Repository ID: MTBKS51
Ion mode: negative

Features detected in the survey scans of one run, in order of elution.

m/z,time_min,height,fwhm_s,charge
789.249,6.53,1.1e1,5,1
118.998,6.54,1.1e1,3,-
623.191,6.55,1.1e1,3,-
503.317,6.55,7.1e0,5,-
619.330,6.55,9.1e0,3,-
162.988,6.56,1.9e1,9,-
174.877,6.56,1.2e1,9,-
134.990,6.57,1.4e1,6,-
483.300,6.57,6.1e0,4,-
603.340,6.58,3.0e1,3,-
100.935,6.58,2.3e1,7,-
125.932,6.58,6.1e0,3,-
206.978,6.60,2.5e1,10,-
543.320,6.60,1.7e1,5,-
604.341,6.61,1.3e1,3,-
819.320,6.61,7.1e0,3,-
101.942,6.62,8.2e0,6,-
115.922,6.63,3.5e1,6,-
543.313,6.63,1.2e1,4,-
678.148,6.63,1.0e1,5,-
146.945,6.64,1.8e1,6,-
677.121,6.64,1.7e1,6,-
173.879,6.65,1.8e1,5,-
545.326,6.66,1.0e1,4,-
135.901,6.66,8.4e0,9,-
102.950,6.67,3.3e1,14,-
162.982,6.67,1.7e1,3,-
103.923,6.68,2.3e1,10,-
753.403,6.68,7.2e0,4,-
206.976,6.69,2.9e1,3,-
444.141,6.70,5.6e1,11,-
172.874,6.70,7.1e0,4,-
145.932,6.71,1.6e1,9,-
217.861,6.73,1.0e1,6,-
129.937,6.73,7.1e0,4,-
178.980,6.74,1.3e1,7,-
114.940,6.74,1.0e1,5,-
144.928,6.75,1.8e1,11,-
263.868,6.75,7.1e0,7,-
604.356,6.76,1.0e1,7,-
103.926,6.80,1.6e1,8,-
162.984,6.80,1.6e1,3,-
545.336,6.80,7.1e0,5,-
603.335,6.81,2.6e1,3,-
146.942,6.81,2.4e1,4,-
173.877,6.81,1.3e1,5,-
190.925,6.82,1.2e1,5,-
112.987,6.82,1.4e1,2,-
190.930,6.83,1.0e1,7,-
100.937,6.86,2.0e1,10,-
101.944,6.88,1.1e1,4,-
352.844,6.89,8.1e0,4,-
125.877,6.90,6.1e0,2,-
117.932,6.91,2.1e1,19,-
118.997,6.93,1.0e1,21,-
479.249,6.93,1.8e1,4,-
112.990,6.93,9.1e0,5,-
101.948,6.94,8.2e0,4,-
217.864,6.95,6.1e0,5,-
125.927,6.96,7.1e0,3,-
225.903,6.98,9.1e0,3,-
102.953,6.98,3.2e1,11,-
206.976,6.98,2.8e1,18,-
115.924,7.01,4.1e1,22,-
178.982,7.01,1.5e1,5,-
134.898,7.01,8.1e0,5,-
134.990,7.02,1.6e1,13,-
117.931,7.03,2.0e1,5,-
173.875,7.03,1.5e1,6,-
125.874,7.03,1.4e1,3,-
162.987,7.04,2.2e1,11,-
145.933,7.04,1.7e1,8,-
115.925,7.05,3.3e1,2,-
190.929,7.05,1.3e1,5,-
117.935,7.07,2.0e1,2,-
235.932,7.07,1.0e1,6,-
262.869,7.08,1.4e1,3,-
206.976,7.09,2.9e1,10,-
145.928,7.09,1.6e1,6,-
601.345,7.10,9.1e0,8,-
352.863,7.10,7.1e0,5,-
218.874,7.11,1.5e1,4,-
126.936,7.11,7.1e0,4,-
183.018,7.12,1.3e1,12,-
112.993,7.12,8.1e0,10,-
561.334,7.13,8.1e0,5,-
125.878,7.13,6.5e0,8,-
923.379,7.14,9.2e0,5,-
174.879,7.16,1.4e1,7,-
125.930,7.18,1.4e1,5,-
854.436,7.18,8.1e0,5,-
218.872,7.19,1.5e1,8,-
145.933,7.21,2.0e1,18,-
144.925,7.21,1.8e1,3,-
272.798,7.21,9.1e0,4,-
117.932,7.23,2.1e1,10,-
146.942,7.25,1.9e1,3,-
217.870,7.25,1.2e1,8,-
104.930,7.26,7.1e0,4,-
206.980,7.29,2.9e1,4,-
125.877,7.29,6.5e0,4,-
262.859,7.30,8.1e0,6,-
144.927,7.31,2.3e1,9,-
117.930,7.32,2.4e1,3,-
101.941,7.32,1.3e1,8,-
146.943,7.33,2.2e1,7,-
162.986,7.33,1.8e1,8,-
134.996,7.33,1.4e1,5,-
146.938,7.34,1.7e1,4,-
178.984,7.34,1.6e1,12,-
125.930,7.34,1.5e1,8,-
225.898,7.35,6.1e0,5,-
100.936,7.36,3.2e1,50,-
291.184,7.37,8.1e0,6,-
134.901,7.37,9.1e0,6,-
125.883,7.38,1.2e1,6,-
187.855,7.39,1.1e1,5,-
114.938,7.40,1.3e1,7,-
190.933,7.40,1.3e1,3,-
112.989,7.41,1.1e1,14,-
136.894,7.41,7.1e0,7,-
854.429,7.42,6.1e0,3,-
262.863,7.43,1.9e1,6,-
134.987,7.44,1.2e1,4,-
187.859,7.44,7.1e0,4,-
174.877,7.45,1.8e1,5,-
173.879,7.46,1.8e1,8,-
206.978,7.47,2.7e1,7,-
218.870,7.48,1.7e1,7,-
178.979,7.48,1.1e1,6,-
117.930,7.48,2.7e1,18,-
242.177,7.48,2.4e1,7,-
134.992,7.48,1.4e1,5,-
114.932,7.49,1.1e1,3,-
115.923,7.50,4.3e1,13,-
162.985,7.50,1.9e1,3,-
145.929,7.52,1.8e1,4,-
178.982,7.52,1.3e1,5,-
143.114,7.52,7.1e0,3,-
144.932,7.53,1.7e1,4,-
206.974,7.55,2.7e1,12,-
262.859,7.57,1.2e1,5,-
144.926,7.58,2.3e1,10,-
125.931,7.58,1.5e1,6,-
102.951,7.59,3.4e1,15,-
146.940,7.59,2.5e1,7,-
190.931,7.59,1.6e1,3,-
114.936,7.59,1.5e1,6,-
112.987,7.59,1.0e1,8,-
576.080,7.59,1.0e1,6,-
137.011,7.59,4.2e1,6,-
162.990,7.59,1.6e1,4,-
125.879,7.59,8.6e0,3,-
135.904,7.60,9.6e0,10,-
118.997,7.62,1.0e1,17,-
115.923,7.64,4.5e1,13,-
145.934,7.64,2.8e1,15,-
114.941,7.64,2.0e1,3,-
101.939,7.64,1.5e1,5,-
134.987,7.65,1.4e1,10,-
126.936,7.67,7.1e0,6,-
262.867,7.68,1.6e1,10,-
173.876,7.69,2.0e1,11,-
178.980,7.69,1.1e1,6,-
206.978,7.70,3.5e1,9,-
171.939,7.70,6.1e0,5,-
162.988,7.71,1.6e1,10,-
162.900,7.71,7.1e0,5,-
146.944,7.73,2.1e1,9,-
174.883,7.73,1.2e1,4,-
134.991,7.76,1.5e1,12,-
146.937,7.77,2.3e1,7,-
134.896,7.78,9.1e0,4,-
118.934,7.80,8.2e0,4,-
137.012,7.81,3.9e1,22,-
144.929,7.81,2.8e1,5,-
117.931,7.83,2.7e1,15,-
352.849,7.83,1.0e1,5,-
173.872,7.85,1.8e1,4,-
563.118,7.87,2.0e1,7,-
102.952,7.88,3.7e1,37,-
127.934,7.88,8.1e0,5,-
144.925,7.89,2.1e1,9,-
172.872,7.91,1.7e1,4,-
103.922,7.94,1.8e1,31,-
162.985,7.94,1.6e1,11,-
127.940,7.94,8.3e0,7,-
118.994,7.94,7.1e0,7,-
174.878,7.95,1.5e1,11,-
127.878,7.95,1.0e1,3,-
187.984,7.97,7.1e0,6,-
178.980,7.99,1.4e1,8,-
134.899,7.99,8.4e0,4,-
562.104,8.00,5.7e1,8,-
118.998,8.00,8.1e0,5,-
127.875,8.00,6.1e0,6,-
534.110,8.02,2.7e1,7,-
263.866,8.02,8.1e0,6,-
473.115,8.02,9.1e0,7,-
352.853,8.02,9.0e0,4,-
146.944,8.03,1.8e1,9,-
190.928,8.03,1.2e1,5,-
173.929,8.03,6.1e0,5,-
563.108,8.04,3.8e1,14,-
183.023,8.05,1.4e1,5,-
177.918,8.05,7.1e0,6,-
145.933,8.06,2.3e1,14,-
134.994,8.06,1.1e1,6,-
137.011,8.07,3.9e1,37,-
117.928,8.08,2.3e1,4,-
218.874,8.09,1.5e1,5,-
134.988,8.10,1.5e1,4,-
134.902,8.10,1.0e1,6,-
125.877,8.10,6.4e0,4,-
262.863,8.11,1.4e1,4,-
100.935,8.12,4.1e1,13,-
174.880,8.12,1.6e1,5,-
187.858,8.12,8.1e0,6,-
183.018,8.13,1.2e1,5,-
564.088,8.13,1.2e1,4,-
135.906,8.13,7.1e0,8,-
206.978,8.13,2.9e1,6,-
162.981,8.14,1.1e1,3,-
178.983,8.15,8.5e0,5,-
123.910,8.15,7.1e0,4,-
125.931,8.16,1.8e1,7,-
174.873,8.16,1.5e1,5,-
509.248,8.16,6.1e0,6,-
562.102,8.18,3.1e1,2,-
125.880,8.18,9.3e0,5,-
707.229,8.18,8.1e0,2,-
206.974,8.19,2.9e1,7,-
706.238,8.20,1.2e1,4,-
117.929,8.22,3.0e1,9,-
183.019,8.22,1.4e1,9,-
101.933,8.23,1.4e1,5,-
134.899,8.23,1.3e1,5,-
125.874,8.23,7.1e0,5,-
145.933,8.24,2.6e1,8,-
103.922,8.24,2.2e1,11,-
171.929,8.24,6.5e0,5,-
218.873,8.25,1.6e1,4,-
112.990,8.26,1.0e1,9,-
114.937,8.28,1.8e1,6,-
190.928,8.28,1.6e1,5,-
118.934,8.30,8.1e0,3,-
104.926,8.30,6.1e0,4,-
173.877,8.32,2.1e1,6,-
178.982,8.32,1.4e1,7,-
217.860,8.32,1.1e1,6,-
102.953,8.33,3.9e1,7,-
928.346,8.34,9.1e0,3,-
206.974,8.35,2.7e1,4,-
101.937,8.35,1.3e1,6,-
134.896,8.35,9.7e0,6,-
118.997,8.35,8.1e0,6,-
218.873,8.36,1.9e1,7,-
134.901,8.36,1.7e1,4,-
117.933,8.38,2.7e1,14,-
174.875,8.39,1.3e1,6,-
136.900,8.39,8.1e0,6,-
103.926,8.40,1.5e1,3,-
190.929,8.40,1.5e1,12,-
135.903,8.40,1.1e1,4,-
100.935,8.41,3.9e1,27,-
705.254,8.41,1.2e1,6,-
173.877,8.42,1.7e1,9,-
706.243,8.43,9.1e0,11,-
172.869,8.46,1.0e1,8,-
218.877,8.47,1.3e1,3,-
145.933,8.48,2.4e1,8,-
162.986,8.48,1.7e1,3,-
156.895,8.48,6.1e0,2,-
174.877,8.49,2.4e1,4,-
103.921,8.51,2.0e1,4,-
125.877,8.51,1.0e1,5,-
183.019,8.51,9.1e0,3,-
127.937,8.52,1.5e1,2,-
206.977,8.52,2.5e1,4,-
146.944,8.52,2.2e1,10,-
262.862,8.52,1.0e1,6,-
144.927,8.54,3.3e1,12,-
218.869,8.55,1.5e1,3,-
127.870,8.55,7.1e0,4,-
200.855,8.55,7.1e0,5,-
118.995,8.56,8.7e0,10,-
171.937,8.58,8.1e0,5,-
125.934,8.59,2.2e1,7,-
178.988,8.59,9.6e0,5,-
136.895,8.59,7.1e0,6,-
173.875,8.60,2.4e1,26,-
469.765,8.60,8.0e0,5,-
114.935,8.61,1.7e1,4,-
272.796,8.61,9.1e0,5,-
102.952,8.62,3.4e1,18,-
262.868,8.63,1.6e1,6,-
101.937,8.63,1.4e1,6,-
576.114,8.63,8.8e0,5,-
125.877,8.63,8.5e0,5,-
134.899,8.65,2.1e1,10,-
165.908,8.65,1.0e1,5,-
183.017,8.65,9.3e0,8,-
134.994,8.66,1.1e1,3,-
112.994,8.66,8.0e0,4,-
146.940,8.67,2.8e1,4,-
216.860,8.67,1.0e1,4,-
162.987,8.68,2.0e1,12,-
577.147,8.68,9.1e0,5,-
218.873,8.69,1.6e1,5,-
200.864,8.69,8.0e0,5,-
137.012,8.72,3.3e1,19,-
174.880,8.72,1.4e1,3,-
217.866,8.72,1.2e1,5,-
112.986,8.72,8.1e0,4,-
206.977,8.73,3.0e1,9,-
178.981,8.73,1.0e1,5,-
134.895,8.74,1.3e1,5,-
174.876,8.76,2.2e1,10,-
100.937,8.77,3.7e1,5,-
102.953,8.77,3.2e1,5,-
146.935,8.77,1.9e1,4,-
118.934,8.79,1.2e1,5,-
134.989,8.80,1.6e1,13,-
199.856,8.80,1.4e1,9,-
352.859,8.80,1.0e1,6,-
125.934,8.81,2.2e1,8,-
183.012,8.81,1.2e1,6,-
154.940,8.81,6.1e0,6,-
101.939,8.82,2.2e1,4,-
190.933,8.84,1.0e1,4,-
112.990,8.85,1.1e1,4,-
118.997,8.86,1.3e1,3,-
114.938,8.87,1.5e1,5,-
206.977,8.88,3.9e1,11,-
102.951,8.88,3.7e1,22,-
174.881,8.88,1.7e1,8,-
101.933,8.88,1.1e1,5,-
146.943,8.89,2.8e1,6,-
103.923,8.89,2.0e1,16,-
100.935,8.91,5.5e1,34,-
190.926,8.91,1.3e1,6,-
101.944,8.91,1.3e1,8,-
263.875,8.91,8.2e0,3,-
117.931,8.94,3.3e1,40,-
1015.196,8.94,1.2e1,5,-
218.878,8.94,1.2e1,4,-
199.851,8.94,1.0e1,3,-
647.025,8.95,4.6e1,6,-
528.088,8.95,2.9e1,7,-
824.247,8.96,2.2e1,4,1
272.792,8.96,8.1e0,4,-
556.014,8.96,3.8e1,4,-
647.332,8.96,3.3e1,7,-
585.017,8.96,2.3e1,3,-
871.261,8.96,1.9e1,2,-
114.941,8.96,1.7e1,6,-
134.993,8.96,1.6e1,9,-
183.018,8.98,1.4e1,7,-
187.979,8.98,8.2e0,5,-
146.941,8.99,2.5e1,5,-
510.015,8.99,1.4e1,5,-
928.254,8.99,1.2e1,5,-
178.981,8.99,1.1e1,8,-
136.898,8.99,7.1e0,3,-
618.059,9.01,1.1e1,6,-
101.935,9.01,1.5e1,5,-
118.997,9.01,9.1e0,11,-
511.101,9.02,3.6e1,4,-
125.933,9.02,2.1e1,9,-
217.860,9.02,1.2e1,3,-
199.862,9.02,1.1e1,3,-
172.870,9.03,1.4e1,5,-
262.870,9.03,1.3e1,5,-
368.971,9.03,9.1e0,6,-
528.098,9.04,2.4e1,3,-
144.926,9.05,3.6e1,25,-
134.989,9.05,1.3e1,9,-
190.931,9.05,1.1e1,9,-
580.073,9.05,1.0e1,5,-
645.049,9.05,7.1e0,6,-
145.935,9.06,2.2e1,5,-
173.871,9.07,1.6e1,6,-
701.951,9.07,7.1e0,4,-
520.073,9.07,1.4e1,5,-
169.880,9.07,7.1e0,7,-
162.990,9.08,1.5e1,14,-
135.899,9.08,8.1e0,5,-
117.931,9.09,3.5e1,27,-
501.133,9.09,1.4e1,4,-
197.866,9.09,8.1e0,4,-
928.262,9.09,6.7e0,2,-
206.978,9.10,2.4e1,7,-
648.021,9.10,1.7e1,5,-
676.030,9.11,1.6e1,7,-
287.777,9.11,9.1e0,4,-
531.103,9.12,6.9e1,4,-
236.107,9.12,3.8e1,5,-
221.158,9.12,2.2e1,4,-
134.895,9.12,1.4e1,3,-
693.336,9.12,9.1e0,10,-
